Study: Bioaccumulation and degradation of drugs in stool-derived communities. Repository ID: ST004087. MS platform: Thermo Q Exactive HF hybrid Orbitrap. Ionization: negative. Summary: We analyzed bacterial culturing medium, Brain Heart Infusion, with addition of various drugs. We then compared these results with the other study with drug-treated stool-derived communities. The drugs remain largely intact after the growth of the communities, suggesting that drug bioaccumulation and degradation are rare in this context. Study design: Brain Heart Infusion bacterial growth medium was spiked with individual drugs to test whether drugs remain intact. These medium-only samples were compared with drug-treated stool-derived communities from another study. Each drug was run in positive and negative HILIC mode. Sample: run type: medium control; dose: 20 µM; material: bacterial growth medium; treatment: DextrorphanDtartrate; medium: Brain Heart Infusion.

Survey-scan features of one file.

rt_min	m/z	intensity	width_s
1.09	295.053	2.3e5	5
1.09	187.941	2.3e5	15
1.09	323.014	1.6e5	7
1.09	247.076	1.6e5	4
1.09	377.103	1.5e5	4
1.09	315.028	1.4e5	8
1.09	321.018	1.3e5	6
1.09	64.769	1.3e5	5
1.10	212.104	7.8e5	6
1.10	519.159	7.4e5	4
1.10	130.992	1.8e5	11
1.10	369.037	1.7e5	3
1.10	401.204	1.5e5	4
1.10	232.932	1.3e5	8
1.10	588.270	1.3e5	3
1.11	255.026	2.0e5	8
1.11	566.284	2.0e5	5
1.11	428.167	2.0e5	5
1.11	475.182	1.7e5	5
1.12	162.838	2.2e5	10
1.12	367.112	1.9e5	4
1.12	256.119	1.8e5	11
1.12	487.187	1.2e6	4
1.12	148.062	8.5e5	7
1.12	111.008	1.8e5	5
1.12	568.299	1.7e5	6
1.12	101.933	1.7e5	3
1.12	509.169	1.4e5	4
1.12	279.018	1.4e5	10
1.12	372.214	1.3e5	7
1.12	244.119	1.2e5	13
1.13	455.216	1.2e6	4
1.13	117.040	1.1e6	4
1.13	202.108	7.6e5	7
1.13	225.147	4.7e5	1
1.13	142.050	2.7e5	9
1.13	477.197	1.8e5	3
1.13	399.049	1.3e5	4
1.14	101.024	6.7e5	8
1.14	230.067	4.8e5	8
1.14	263.081	3.1e5	4
1.14	238.049	2.5e5	9
1.14	167.082	2.1e5	5
1.14	228.100	1.9e5	7
1.14	169.061	1.8e5	9
1.14	317.135	1.7e5	6
1.14	265.068	1.3e5	6
1.14	207.008	1.3e5	7
1.14	255.135	1.2e5	7
1.14	147.029	1.3e6	8
1.14	168.066	1.2e6	7
1.14	290.034	3.9e5	6
1.14	196.072	2.3e5	7
1.14	235.926	1.7e5	33
1.14	210.088	1.6e5	3
1.15	174.077	1.2e6	4
1.15	89.039	7.2e5	2
1.15	203.997	5.9e5	6
1.15	171.946	2.9e5	15
1.15	327.029	2.7e5	11
1.15	113.006	2.5e5	12
1.15	186.077	2.3e5	10
1.15	201.051	2.2e5	6
1.15	160.841	2.1e5	9
1.15	248.078	2.0e5	8
1.15	500.215	1.8e5	2
1.15	350.148	1.6e5	3
1.15	164.035	1.5e5	10
1.15	159.029	1.4e5	7
1.15	248.033	1.3e5	4
1.16	182.093	3.9e5	6
1.16	316.065	2.7e5	7
1.16	227.038	2.8e5	3
1.17	179.038	3.4e5	11
1.18	211.072	1.3e6	6
1.18	376.165	5.3e5	18
1.18	126.055	1.2e5	16
1.19	296.125	1.5e5	10
1.19	175.061	6.2e5	11
1.19	113.008	1.5e5	5
1.20	80.916	7.6e5	2
1.20	117.042	3.3e5	6
1.20	258.092	3.1e5	6
1.20	310.097	3.0e5	8
1.21	78.918	8.5e5	2
1.21	326.111	1.8e5	8
1.21	185.056	1.3e5	8
1.22	229.083	1.4e5	12
1.22	389.147	1.3e5	5
1.22	204.041	1.1e6	5
1.22	335.092	2.7e5	10
1.22	160.051	1.4e5	5
1.23	213.124	6.9e5	16
1.23	403.184	2.4e5	15
1.23	157.011	1.7e5	13
1.23	364.152	1.6e5	6
1.23	231.044	1.5e5	6
1.24	299.115	1.3e6	8
1.24	320.125	5.5e5	8
1.24	345.121	5.1e5	8
1.24	226.120	4.5e5	8
1.24	454.181	2.4e5	12
1.24	239.077	2.1e5	4
1.24	356.044	2.0e5	5
1.24	195.051	3.3e5	5
1.24	206.789	2.1e5	8
1.24	206.013	2.1e5	12
1.25	149.045	4.8e5	5
1.25	354.046	2.1e5	5
1.25	333.083	1.8e5	8
1.25	185.022	1.3e5	5
1.26	275.123	5.5e5	9
1.26	131.034	2.4e5	8
1.26	311.044	2.2e5	6
1.26	502.231	1.8e5	10
1.26	362.111	1.4e5	10
1.26	165.074	3.0e5	6
1.27	379.041	5.3e5	7
1.27	227.164	2.1e5	5
1.27	270.073	1.6e5	5
1.27	444.181	1.4e5	16
1.28	321.071	2.2e5	7
1.28	257.114	5.9e5	17
1.28	289.002	5.7e5	7
1.28	183.113	5.3e5	14
1.28	435.189	3.3e5	5
1.28	373.173	3.0e5	4
1.28	224.988	2.9e5	4
1.28	226.986	2.8e5	5
1.28	259.055	2.3e5	4
1.28	527.227	2.0e5	10
1.29	182.045	5.0e5	10
1.29	276.120	2.6e5	4
1.29	140.985	2.2e5	33
1.29	309.046	2.1e5	7
1.29	215.067	1.7e5	10
1.29	341.054	1.3e5	7
1.29	89.043	1.3e5	6
1.30	287.004	7.0e5	6
1.30	163.006	1.4e5	6
1.31	358.162	3.8e5	5
1.31	198.038	2.2e5	6
1.31	338.136	2.0e5	4
1.31	261.109	1.7e5	4
1.31	471.246	1.5e5	6
1.31	339.120	1.4e5	11
1.31	222.765	1.3e5	10
1.31	380.146	4.6e5	6
1.31	307.030	2.3e5	9
1.31	450.189	1.6e5	5
1.31	259.094	1.5e5	19
1.31	229.976	1.4e5	5
1.31	248.741	1.4e5	8
1.32	251.023	2.0e5	10
1.32	292.691	1.8e5	7
1.32	275.981	1.7e5	6
1.32	182.824	1.4e5	8
1.32	204.791	1.4e5	10
1.32	89.025	1.3e5	8
1.33	309.028	2.7e5	8
1.33	252.737	2.2e5	10
1.33	297.028	2.2e5	6
1.33	335.110	2.1e5	5
1.33	341.136	1.7e5	8
1.33	257.024	1.5e5	8
1.33	239.140	1.4e5	9
1.33	314.172	6.5e5	18
1.33	329.014	4.5e5	6
1.33	394.098	3.9e5	8
1.33	250.739	2.7e5	9
1.33	421.118	2.5e5	10
1.33	295.030	2.3e5	7
1.33	289.012	2.2e5	14
1.33	227.169	2.0e5	4
1.34	171.041	6.3e5	5
1.34	177.040	5.8e5	14
1.34	283.978	5.6e5	6
1.34	294.689	5.3e5	6
1.34	204.051	5.0e5	8
1.34	296.687	4.6e5	6
1.34	331.012	4.0e5	7
1.34	396.096	3.9e5	8
1.34	197.093	2.5e5	14
1.34	375.605	1.8e5	5
1.34	298.684	1.7e5	6
1.34	196.061	1.5e5	8
1.34	373.607	1.3e5	3
1.35	285.976	5.6e5	5
1.35	250.057	4.3e5	9
1.35	507.165	1.7e5	8
1.36	290.136	1.8e5	4
1.36	452.087	1.6e5	6
1.36	227.038	1.6e5	4
1.36	128.959	1.5e5	6
1.36	505.167	1.5e5	11
1.36	126.922	1.3e5	8
1.36	343.013	1.3e5	6
1.36	287.013	1.3e5	8
1.36	241.002	4.2e5	4
1.36	239.004	4.0e5	4
1.36	242.025	1.4e5	8
1.36	337.004	1.3e5	4
1.37	133.021	1.1e6	2
1.37	219.077	7.1e5	9
1.37	133.043	3.8e5	6
1.37	199.108	3.3e5	13
1.37	305.014	2.3e5	3
1.37	133.058	2.2e5	8
1.38	387.189	3.7e5	5
1.38	202.018	3.1e5	8
1.38	356.147	2.8e5	5
1.38	307.012	2.8e5	3
1.38	361.162	2.0e5	8
1.38	474.246	1.8e5	6
1.38	281.998	1.6e5	5
1.38	283.103	1.3e5	6
1.38	409.173	1.3e5	4
1.38	133.077	1.4e6	7
1.38	475.184	5.4e5	4
1.38	227.166	2.6e5	5
1.38	273.071	2.6e5	7
1.38	426.244	2.2e5	8
1.38	269.115	2.1e5	35
1.38	383.146	2.0e5	8
1.38	318.044	1.5e5	7
1.38	190.051	1.4e5	14
1.38	227.117	1.3e5	10
1.38	421.173	1.3e5	5
1.39	243.099	1.2e6	8
1.39	293.136	6.9e5	5
1.39	477.199	4.2e5	10
1.39	385.173	3.3e5	5
1.39	338.110	3.1e5	6
1.39	359.146	3.0e5	6
1.39	489.200	2.9e5	5
1.39	432.163	2.5e5	8
1.39	511.183	2.3e5	4
1.39	303.083	2.1e5	7
1.39	339.002	1.8e5	3
1.39	263.062	1.5e5	6
1.39	227.044	1.5e5	2
1.39	248.078	1.5e5	8
1.39	257.006	1.4e5	16
1.39	427.184	1.4e5	5
1.39	349.162	1.3e5	4
1.39	283.996	1.3e5	12
1.40	451.184	1.1e6	4
1.40	453.200	7.2e5	4
1.40	487.184	3.9e5	4
1.40	240.028	3.5e5	9
1.40	262.039	3.3e5	7
1.40	285.065	2.8e5	10
1.40	430.147	2.5e5	5
1.40	165.066	2.1e5	7
1.40	226.085	2.0e5	6
1.40	274.130	1.6e5	10
1.40	287.994	1.6e5	10
1.40	438.200	1.5e5	6
1.40	436.184	3.8e5	5
1.40	114.019	3.6e5	8
1.40	167.001	3.4e5	10
1.40	325.013	2.8e5	5
1.40	293.076	2.0e5	6
1.40	395.146	1.8e5	6
1.40	384.178	1.7e5	7
1.40	301.012	1.3e5	27
1.41	262.092	8.2e5	7
1.41	222.974	5.2e5	13
1.41	267.109	4.9e5	8
1.41	181.098	2.9e5	5
1.41	270.099	2.9e5	5
1.41	388.188	2.6e5	8
1.41	71.013	2.2e5	21
1.41	451.257	1.5e5	11
1.41	271.094	1.5e5	4
1.42	382.162	5.6e5	5
1.42	144.923	5.6e5	34
1.42	316.151	2.5e5	5
1.42	257.078	2.4e5	7
1.42	406.162	2.3e5	5
1.42	96.008	2.3e5	5
1.42	332.021	2.3e5	8
1.42	198.077	2.0e5	11
1.42	361.126	1.7e5	5
1.42	201.038	1.5e5	13
1.42	448.173	1.4e5	3
1.42	355.020	1.4e5	16
1.43	314.115	1.1e6	6
1.43	411.225	6.7e5	8
1.43	142.050	2.7e5	13
1.43	182.057	1.6e5	7
1.43	158.050	1.5e5	13
1.43	391.136	1.4e5	7
1.43	418.162	1.4e5	5
1.43	213.088	2.2e5	11
1.43	336.130	1.9e5	8
1.43	306.120	1.6e5	8
1.44	201.088	5.3e5	8
1.44	199.061	2.2e5	16
1.44	162.048	1.9e5	11
1.44	301.997	1.8e5	6
1.44	157.061	1.8e5	8
1.44	126.066	1.5e5	7
1.44	270.059	1.3e5	5
1.45	313.141	3.3e5	5
1.45	290.125	2.4e5	6
1.45	260.114	2.1e5	10
1.45	115.920	8.1e5	8
1.45	367.162	3.2e5	6
1.45	232.975	2.5e5	13
1.45	246.065	2.2e5	7
1.46	185.064	1.8e5	7
1.46	160.842	1.5e5	9
1.46	99.044	1.4e5	12
1.46	289.039	1.3e5	15
1.47	159.046	5.9e5	14
1.47	156.032	3.6e5	5
1.47	216.051	3.1e5	6
1.47	256.838	1.9e5	14
1.47	298.105	1.7e5	6
1.47	410.160	1.5e5	6
1.47	373.162	1.5e5	5
1.47	216.088	1.4e6	5
1.47	246.088	4.7e5	7
1.47	408.145	1.5e5	4
1.47	158.070	1.5e5	8
1.48	125.046	9.4e5	7
1.48	182.996	5.8e5	11
1.48	176.082	3.1e5	8
1.48	215.973	2.2e5	14
1.48	203.082	2.1e5	7
1.48	250.030	2.1e5	5
1.48	339.123	1.9e5	6
1.48	275.095	1.5e5	8
1.49	133.045	5.2e5	5
1.49	369.131	3.7e5	4
1.49	218.026	1.7e5	8
1.49	311.169	1.4e5	8
1.49	316.107	4.6e5	7
1.49	258.062	4.1e5	4
1.50	263.071	1.1e6	16
1.50	248.033	6.6e5	4
1.50	346.115	5.6e5	5
1.50	326.050	4.7e5	4
1.50	152.035	3.2e5	4
1.50	398.193	1.7e5	6
1.50	183.041	1.6e5	6
1.51	300.073	2.1e5	5
1.51	296.042	1.8e5	5
1.52	310.120	3.7e5	8
1.52	337.030	1.3e5	28
1.52	196.072	5.9e5	6
1.52	454.184	5.0e5	5
1.52	248.024	4.1e5	8
1.52	247.044	3.2e5	10
1.52	209.004	3.0e5	16
1.52	333.083	2.8e5	7
1.52	133.056	2.4e5	5
1.52	291.200	2.3e5	7
1.52	179.034	2.0e5	11
1.52	245.045	1.7e5	8
1.52	186.023	1.3e5	8
1.52	305.216	1.3e5	9
1.54	424.176	6.7e5	6
1.54	133.021	5.5e5	3
1.54	270.066	4.9e5	6
1.55	200.056	3.7e5	7
1.55	376.181	3.0e5	7
1.55	86.993	1.7e5	12
1.55	362.092	1.3e5	6
1.55	329.097	1.3e5	6
1.56	189.034	9.4e5	7
1.56	277.184	2.5e5	8
1.56	264.088	2.2e5	5
1.56	232.939	1.8e5	10
1.57	224.104	2.7e5	5
1.57	155.046	1.6e5	7
1.57	209.066	1.6e5	16
1.57	270.110	1.6e5	5
1.57	430.220	1.5e5	6
1.57	215.104	7.8e5	9
1.57	101.023	5.6e5	2
1.57	241.191	4.5e5	2
1.57	128.071	4.2e5	7
1.57	460.231	1.7e5	9
1.57	357.080	1.7e5	5
1.57	152.996	1.3e5	18
1.58	172.061	1.1e6	11
1.58	61.987	6.8e5	4
1.58	321.109	3.7e5	6
1.58	302.092	3.5e5	3
1.58	214.108	3.3e5	8
1.58	184.043	2.7e5	5
1.58	470.160	2.6e5	7
1.58	252.948	2.4e5	25
1.58	80.964	1.9e5	8
1.59	236.056	6.1e5	9
1.59	129.019	5.9e5	6
1.59	263.104	1.9e5	6
1.59	457.231	1.9e5	9
